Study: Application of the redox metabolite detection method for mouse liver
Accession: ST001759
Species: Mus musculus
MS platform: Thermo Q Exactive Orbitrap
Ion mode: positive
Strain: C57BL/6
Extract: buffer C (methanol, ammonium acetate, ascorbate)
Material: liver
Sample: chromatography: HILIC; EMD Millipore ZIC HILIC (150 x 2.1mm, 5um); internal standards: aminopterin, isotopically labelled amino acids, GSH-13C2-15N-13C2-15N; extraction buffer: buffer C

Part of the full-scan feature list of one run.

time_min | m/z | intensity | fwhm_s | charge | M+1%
9.25 | 526.431 | 7.7e4 | 27 | - | -
9.25 | 143.118 | 6.3e4 | 9 | - | -
9.27 | 522.120 | 2.8e5 | 10 | - | -
9.27 | 147.030 | 2.6e5 | 18 | - | -
9.27 | 130.010 | 2.4e5 | 13 | - | -
9.27 | 888.814 | 1.1e5 | 10 | - | -
9.27 | 113.060 | 5.7e4 | 33 | - | -
9.30 | 73.789 | 3.1e5 | 15 | - | -
9.30 | 789.130 | 2.8e5 | 13 | 1 | 30
9.30 | 428.036 | 2.1e5 | 13 | - | -
9.30 | 210.089 | 2.0e5 | 16 | - | -
9.30 | 177.123 | 1.8e5 | 16 | - | -
9.30 | 319.150 | 1.8e5 | 12 | - | -
9.30 | 147.088 | 1.6e5 | 13 | - | -
9.30 | 420.107 | 1.5e5 | 13 | - | -
9.30 | 132.057 | 1.5e5 | 18 | - | -
9.30 | 263.149 | 1.3e5 | 12 | - | -
9.30 | 415.042 | 1.3e5 | 15 | - | -
9.30 | 330.009 | 1.3e5 | 13 | - | -
9.30 | 795.057 | 1.0e5 | 6 | - | -
9.30 | 293.146 | 1.0e5 | 12 | - | -
9.30 | 420.015 | 9.2e4 | 4 | - | -
9.30 | 282.221 | 8.0e4 | 33 | - | -
9.30 | 87.055 | 6.9e4 | 15 | - | -
9.30 | 488.358 | 6.2e4 | 49 | - | -
9.30 | 215.158 | 6.2e4 | 46 | - | -
9.30 | 449.367 | 5.1e4 | 19 | - | -
9.32 | 914.145 | 3.0e5 | 10 | - | -
9.32 | 524.055 | 1.6e5 | 32 | - | -
9.32 | 822.684 | 1.4e5 | 7 | - | -
9.32 | 151.048 | 1.3e5 | 13 | - | -
9.32 | 149.083 | 1.1e5 | 16 | - | -
9.32 | 399.347 | 8.4e4 | 25 | - | -
9.32 | 286.113 | 8.4e4 | 12 | - | -
9.32 | 152.032 | 6.8e4 | 7 | - | -
9.32 | 448.290 | 6.6e4 | 24 | - | -
9.32 | 139.050 | 6.6e4 | 16 | - | -
9.32 | 150.112 | 5.9e4 | 16 | - | -
9.32 | 800.120 | 4.9e4 | 13 | - | -
9.35 | 169.986 | 2.1e5 | 9 | - | -
9.35 | 811.112 | 1.7e5 | 7 | - | -
9.35 | 128.082 | 9.1e4 | 9 | - | -
9.35 | 460.194 | 7.8e4 | 9 | - | -
9.35 | 301.114 | 5.9e4 | 10 | - | -
9.35 | 192.167 | 5.2e4 | 12 | - | -
9.35 | 250.093 | 4.4e4 | 7 | - | -
9.37 | 212.053 | 1.8e5 | 12 | - | -
9.37 | 146.980 | 1.7e5 | 134 | - | -
9.37 | 155.043 | 8.3e4 | 7 | - | -
9.37 | 267.097 | 7.2e4 | 12 | - | -
9.37 | 185.032 | 6.0e4 | 6 | - | -
9.37 | 472.340 | 4.5e4 | 6 | - | -
9.40 | 686.098 | 2.2e5 | 13 | - | -
9.40 | 448.363 | 1.8e5 | 79 | - | -
9.40 | 235.129 | 1.6e5 | 12 | - | -
9.40 | 471.052 | 9.0e4 | 6 | - | -
9.40 | 580.102 | 8.2e4 | 6 | - | -
9.40 | 131.162 | 8.2e4 | 37 | - | -
9.40 | 433.105 | 7.5e4 | 7 | - | -
9.40 | 463.147 | 6.1e4 | 25 | - | -
9.40 | 75.093 | 5.6e4 | 21 | - | -
9.40 | 327.077 | 5.0e4 | 9 | - | -
9.40 | 102.091 | 4.5e4 | 48 | - | -
9.40 | 143.040 | 3.8e4 | 12 | - | -
9.42 | 477.070 | 1.6e5 | 9 | - | -
9.42 | 272.171 | 1.4e5 | 13 | - | -
9.42 | 407.269 | 1.2e5 | 161 | - | -
9.42 | 348.089 | 1.0e5 | 12 | - | -
9.42 | 822.434 | 9.8e4 | 15 | - | -
9.42 | 244.165 | 7.3e4 | 30 | - | -
9.42 | 888.981 | 7.0e4 | 25 | - | -
9.42 | 288.074 | 6.1e4 | 16 | - | -
9.42 | 134.081 | 5.7e4 | 15 | - | -
9.42 | 409.183 | 5.6e4 | 61 | - | -
9.42 | 308.046 | 5.5e4 | 15 | - | -
9.42 | 280.104 | 5.4e4 | 15 | - | -
9.42 | 265.180 | 5.2e4 | 43 | - | -
9.42 | 188.176 | 4.4e4 | 21 | - | -
9.42 | 761.587 | 4.3e4 | 18 | - | -
9.42 | 135.080 | 4.2e4 | 22 | - | -
9.42 | 237.108 | 4.1e4 | 16 | - | -
9.42 | 209.154 | 4.1e4 | 13 | - | -
9.42 | 167.154 | 4.1e4 | 25 | - | -
9.42 | 154.086 | 3.8e4 | 12 | - | -
9.45 | 326.108 | 2.9e5 | 16 | - | -
9.45 | 342.139 | 2.2e5 | 6 | - | -
9.45 | 290.087 | 1.6e5 | 16 | - | -
9.45 | 360.141 | 8.7e4 | 13 | - | -
9.45 | 784.151 | 6.6e4 | 13 | - | -
9.45 | 655.153 | 5.2e4 | 10 | - | -
9.45 | 435.300 | 5.0e4 | 28 | - | -
9.45 | 380.337 | 4.2e4 | 9 | - | -
9.45 | 156.138 | 3.4e4 | 34 | - | -
9.47 | 308.237 | 1.6e5 | 9 | - | -
9.47 | 246.181 | 1.2e5 | 13 | - | -
9.47 | 76.020 | 1.2e5 | 16 | - | -
9.47 | 822.309 | 6.9e4 | 9 | - | -
9.47 | 196.073 | 4.4e4 | 12 | - | -
9.47 | 786.599 | 4.0e4 | 12 | - | -
9.47 | 108.044 | 3.6e4 | 24 | - | -
